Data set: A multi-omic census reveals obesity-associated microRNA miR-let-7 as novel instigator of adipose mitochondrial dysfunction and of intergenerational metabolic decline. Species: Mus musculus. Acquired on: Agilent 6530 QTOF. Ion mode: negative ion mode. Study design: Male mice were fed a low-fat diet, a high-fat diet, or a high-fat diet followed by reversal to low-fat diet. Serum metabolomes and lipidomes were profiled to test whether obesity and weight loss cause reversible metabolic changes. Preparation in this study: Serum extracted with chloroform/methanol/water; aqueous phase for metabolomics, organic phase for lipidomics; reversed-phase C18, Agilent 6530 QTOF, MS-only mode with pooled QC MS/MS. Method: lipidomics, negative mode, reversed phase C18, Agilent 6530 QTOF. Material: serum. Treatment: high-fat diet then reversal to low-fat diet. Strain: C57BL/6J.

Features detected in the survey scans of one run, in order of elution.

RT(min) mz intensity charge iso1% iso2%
6.73 341.111 2.7e3 - - -
6.73 626.568 2.7e3 1 49 -
6.73 197.049 2.0e3 - - -
6.73 365.031 1.2e3 - - -
6.74 936.675 2.8e3 1 57 28
6.74 422.134 2.4e3 - - -
6.74 832.643 2.3e3 - - -
6.74 968.699 2.3e3 1 72 -
6.74 863.656 1.6e3 - - -
6.74 788.560 1.5e3 - - -
6.74 699.532 1.2e3 - - -
6.74 834.615 1.1e3 - - -
6.74 155.006 1.9e3 - - -
6.74 700.589 1.8e3 - - -
6.74 884.679 1.7e3 1 73 -
6.74 755.576 1.3e3 - - -
6.75 940.671 3.0e3 1 55 -
6.75 887.695 1.7e3 - - -
6.75 916.701 1.6e3 - - -
6.75 914.676 1.4e3 - - -
6.76 862.654 2.5e3 - - -
6.76 337.233 1.5e3 - - -
6.76 640.583 1.5e3 1 55 -
6.76 482.152 1.4e3 - - -
6.76 889.667 1.2e3 - - -
6.77 724.570 1.8e3 - - -
6.77 195.081 1.5e3 - - -
6.77 701.588 1.1e3 - - -
6.77 161.046 1.1e3 - - -
6.78 101.002 2.1e3 - - -
6.78 1171.744 1.9e3 1 95 44
6.78 155.030 1.3e3 - - -
6.79 113.072 2.6e3 - - -
6.79 790.573 1.8e3 1 64 -
6.79 335.036 1.6e3 - - -
6.79 203.031 1.4e3 - - -
6.79 233.030 1.4e3 - - -
6.79 764.558 1.3e3 - - -
6.79 610.576 2.4e3 1 48 -
6.79 171.097 1.4e3 - - -
